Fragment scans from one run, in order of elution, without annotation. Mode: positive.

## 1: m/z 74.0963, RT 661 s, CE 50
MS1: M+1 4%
46.0650;10.6,74.0963;100.0

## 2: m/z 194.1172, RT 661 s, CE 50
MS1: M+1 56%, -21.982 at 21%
55.0030;5.4,58.0650;25.8,107.0493;19.8,135.0440;100.0,194.1171;44.5

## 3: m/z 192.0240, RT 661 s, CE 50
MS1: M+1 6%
47.9769;94.3,50.5306;81.0,59.2129;80.8,71.0882;87.8,152.6167;100.0,192.0241;83.4

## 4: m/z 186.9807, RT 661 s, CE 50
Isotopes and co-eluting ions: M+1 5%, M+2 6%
55.1270;70.5,55.1306;69.2,57.1570;64.6,66.3745;65.6,80.1355;64.3,88.3808;70.8,118.9667;95.7,119.9751;100.0,179.4857;69.8

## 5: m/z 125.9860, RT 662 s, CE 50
51.0783;18.8,63.9124;17.8,84.9597;21.4,108.0442;100.0

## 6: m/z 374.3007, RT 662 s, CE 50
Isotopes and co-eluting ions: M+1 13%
65.1182;97.1,251.1710;100.0

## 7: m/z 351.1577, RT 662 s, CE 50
70.0324;35.6,85.0286;100.0,141.1096;39.8,191.8428;33.3,278.3326;34.8

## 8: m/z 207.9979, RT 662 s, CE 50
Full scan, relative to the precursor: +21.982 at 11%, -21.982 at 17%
64.3493;100.0,83.6627;85.2

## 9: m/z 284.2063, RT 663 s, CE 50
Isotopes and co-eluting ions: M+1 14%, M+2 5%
64.8874;87.6,77.7717;100.0,144.8654;88.3

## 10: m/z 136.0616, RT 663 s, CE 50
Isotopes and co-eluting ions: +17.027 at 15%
45.6941;7.3,136.0618;100.0

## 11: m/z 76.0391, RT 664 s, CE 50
49.8579;61.8,54.5406;72.9,55.7628;62.6,58.7973;65.9,76.0394;100.0

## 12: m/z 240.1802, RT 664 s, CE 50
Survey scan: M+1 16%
61.9555;94.1,87.9205;84.2,140.0068;100.0,164.9685;71.8

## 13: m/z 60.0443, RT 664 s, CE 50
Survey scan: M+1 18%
42.0336;2.1,43.0178;38.8,60.0443;100.0

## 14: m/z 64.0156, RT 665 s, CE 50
58.3276;100.0

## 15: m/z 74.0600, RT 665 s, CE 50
46.0651;100.0,74.0600;5.1

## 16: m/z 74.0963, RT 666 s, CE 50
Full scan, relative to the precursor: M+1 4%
46.0651;11.1,74.0964;100.0

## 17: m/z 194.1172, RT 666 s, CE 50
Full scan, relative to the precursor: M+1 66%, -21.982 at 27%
58.0652;37.4,107.0492;15.6,135.0440;100.0,194.1171;68.1

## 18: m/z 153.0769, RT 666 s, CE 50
52.7271;16.2,73.7246;15.8,88.0576;100.0,105.0909;16.0,111.7531;17.0

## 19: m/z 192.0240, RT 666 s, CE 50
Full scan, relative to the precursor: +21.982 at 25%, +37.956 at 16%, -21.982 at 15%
70.6791;93.5,72.1194;100.0

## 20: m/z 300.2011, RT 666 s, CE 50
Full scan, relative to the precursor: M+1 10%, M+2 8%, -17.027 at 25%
90.1103;94.3,93.9134;100.0,99.0252;92.5,174.1990;95.8

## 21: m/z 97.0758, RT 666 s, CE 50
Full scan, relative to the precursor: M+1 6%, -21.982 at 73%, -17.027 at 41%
46.8813;7.3,97.0759;100.0

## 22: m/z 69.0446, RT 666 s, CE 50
52.1098;14.1,69.0447;100.0

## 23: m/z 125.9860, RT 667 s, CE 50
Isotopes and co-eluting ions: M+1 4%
41.0086;15.6,41.9571;14.4,46.9399;15.5,59.9382;16.5,74.1090;17.9,83.0043;16.6,84.9600;24.8,108.0439;100.0,120.0719;17.4

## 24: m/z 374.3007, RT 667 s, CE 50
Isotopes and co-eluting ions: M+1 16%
64.7022;69.5,66.4849;70.3,98.6413;72.2,109.5402;60.8,194.6602;100.0,286.8710;82.9,307.3887;77.1

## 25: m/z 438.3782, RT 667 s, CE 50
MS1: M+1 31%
65.1991;100.0,83.3915;78.1,144.5832;79.3,199.7683;83.4,396.7732;74.3

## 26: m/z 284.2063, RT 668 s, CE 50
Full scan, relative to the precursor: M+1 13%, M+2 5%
54.7458;83.9,104.3509;100.0,135.0793;90.7

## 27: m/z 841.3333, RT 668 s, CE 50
984.2914;79.2,1581.9326;91.3,3640.7373;100.0

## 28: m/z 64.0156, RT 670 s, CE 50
44.2758;100.0,53.1225;97.2

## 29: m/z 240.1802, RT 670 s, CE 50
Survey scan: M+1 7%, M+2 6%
57.3874;81.9,58.1421;75.2,71.2567;80.6,86.9797;95.4,97.7336;91.1,102.2275;86.8,173.4013;100.0,181.2451;78.7,205.1102;86.5

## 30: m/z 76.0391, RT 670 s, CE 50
58.5243;66.3,63.2266;68.5,65.7897;70.9,70.8025;64.5,76.0390;100.0

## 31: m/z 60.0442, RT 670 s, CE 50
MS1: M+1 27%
42.0336;2.2,43.0178;34.9,60.0443;100.0

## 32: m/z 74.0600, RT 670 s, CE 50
46.0650;100.0,74.0599;5.1

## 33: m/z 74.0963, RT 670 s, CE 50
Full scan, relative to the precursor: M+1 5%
46.0650;10.7,74.0963;100.0

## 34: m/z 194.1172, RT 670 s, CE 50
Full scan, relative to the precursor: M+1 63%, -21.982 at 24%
58.0651;26.4,107.0492;24.1,135.0441;100.0,194.1171;47.7

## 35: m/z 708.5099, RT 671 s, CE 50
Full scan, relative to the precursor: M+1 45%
125.1013;29.7,191.1326;33.9,327.0773;64.8,383.1398;34.4,439.2039;49.5,495.2659;100.0,551.3304;80.7

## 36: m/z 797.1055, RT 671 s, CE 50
84.0807;79.4,110.0714;100.0,145.8757;45.8,160.1233;46.7,346.3308;43.4,558.8327;43.4

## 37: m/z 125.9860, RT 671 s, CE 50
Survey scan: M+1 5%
42.5469;15.6,47.3268;17.0,47.7920;17.2,49.6779;17.3,55.8318;16.7,62.2196;18.5,71.5712;15.4,72.2045;17.1,84.9601;19.0,108.0444;100.0

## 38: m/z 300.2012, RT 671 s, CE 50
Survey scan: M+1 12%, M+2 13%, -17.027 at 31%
62.9685;88.1,144.1824;97.5,194.9646;82.6,262.0897;100.0

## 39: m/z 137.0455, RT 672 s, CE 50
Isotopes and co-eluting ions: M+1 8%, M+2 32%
65.7987;11.8,137.0457;100.0

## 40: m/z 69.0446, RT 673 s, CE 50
60.3152;9.0,61.3667;10.7,69.0447;100.0

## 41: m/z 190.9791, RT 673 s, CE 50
77.6874;83.4,85.9553;95.3,108.5461;100.0,135.2225;92.6,151.4638;94.4

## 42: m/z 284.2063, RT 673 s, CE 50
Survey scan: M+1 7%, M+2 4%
214.6468;91.6,224.2073;100.0

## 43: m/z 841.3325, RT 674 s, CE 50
110.0710;100.0,120.0800;20.1,129.1021;34.0,455.7885;17.0

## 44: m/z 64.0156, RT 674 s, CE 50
40.6752;100.0,54.5704;88.7

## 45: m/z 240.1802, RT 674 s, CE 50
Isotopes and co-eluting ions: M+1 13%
53.4437;94.6,61.5775;88.6,67.4363;94.2,85.4974;100.0,187.3271;90.2

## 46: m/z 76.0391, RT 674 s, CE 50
50.8547;67.4,56.0892;58.1,76.0396;100.0

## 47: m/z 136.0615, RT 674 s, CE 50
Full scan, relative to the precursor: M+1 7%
119.0346;9.3,136.0617;100.0

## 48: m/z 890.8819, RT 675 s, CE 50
1206.9889;81.2,2119.8035;84.7,3024.0217;81.8,4747.3257;100.0

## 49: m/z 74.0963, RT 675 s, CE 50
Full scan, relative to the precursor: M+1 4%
46.0651;10.4,74.0964;100.0

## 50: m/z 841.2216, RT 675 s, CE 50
406.4546;82.5,445.0848;77.1,454.1592;74.6,454.9286;89.5,465.1716;82.2,509.8357;88.7,511.5417;74.6,516.1016;76.9,531.1826;88.4,576.8254;92.6,588.2617;86.2,728.5594;100.0,759.9033;85.0,776.1429;86.2

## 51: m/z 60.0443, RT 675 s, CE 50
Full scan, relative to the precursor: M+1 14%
42.0338;3.2,43.0178;37.8,60.0443;100.0

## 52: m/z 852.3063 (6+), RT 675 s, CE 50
371.3151;86.2,425.4722;96.5,642.0045;79.4,1209.7115;82.7,1942.6837;100.0,2756.5679;94.3,3236.4270;93.4

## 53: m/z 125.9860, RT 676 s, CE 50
43.0616;29.6,84.9598;42.6,108.0445;100.0

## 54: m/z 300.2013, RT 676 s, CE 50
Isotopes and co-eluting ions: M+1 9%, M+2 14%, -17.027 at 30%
53.1993;100.0,93.4995;93.0,108.3299;85.8,182.9110;87.1,218.1758;98.8

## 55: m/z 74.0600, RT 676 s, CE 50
46.0651;100.0,74.0603;8.0

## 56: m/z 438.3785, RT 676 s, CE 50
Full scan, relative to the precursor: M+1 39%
53.1681;87.1,94.4058;98.2,94.7291;94.4,97.4148;94.8,154.6364;95.0,400.1033;100.0

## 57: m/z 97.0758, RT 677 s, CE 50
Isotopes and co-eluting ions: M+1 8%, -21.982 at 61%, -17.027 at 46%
97.0759;100.0

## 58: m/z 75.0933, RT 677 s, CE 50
42.4017;28.2,46.0650;100.0,47.0684;65.0,65.5436;27.7

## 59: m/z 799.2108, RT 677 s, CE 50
94.8287;89.3,200.2492;99.8,398.7668;100.0,651.9791;92.1

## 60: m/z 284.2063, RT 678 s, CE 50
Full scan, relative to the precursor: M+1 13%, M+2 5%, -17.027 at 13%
58.6951;85.9,60.3243;79.4,63.3258;88.4,68.9298;83.7,94.7190;100.0,94.7289;93.0,147.7650;91.8,159.9321;83.0,282.3236;95.0

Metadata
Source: Homo sapiens (uninfected)
Mass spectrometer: Thermo Orbitrap Exploris 240
Time: 12 h
Material: red blood cells
Treatment: vehicle (DMSO)
Health: uninfected
Sample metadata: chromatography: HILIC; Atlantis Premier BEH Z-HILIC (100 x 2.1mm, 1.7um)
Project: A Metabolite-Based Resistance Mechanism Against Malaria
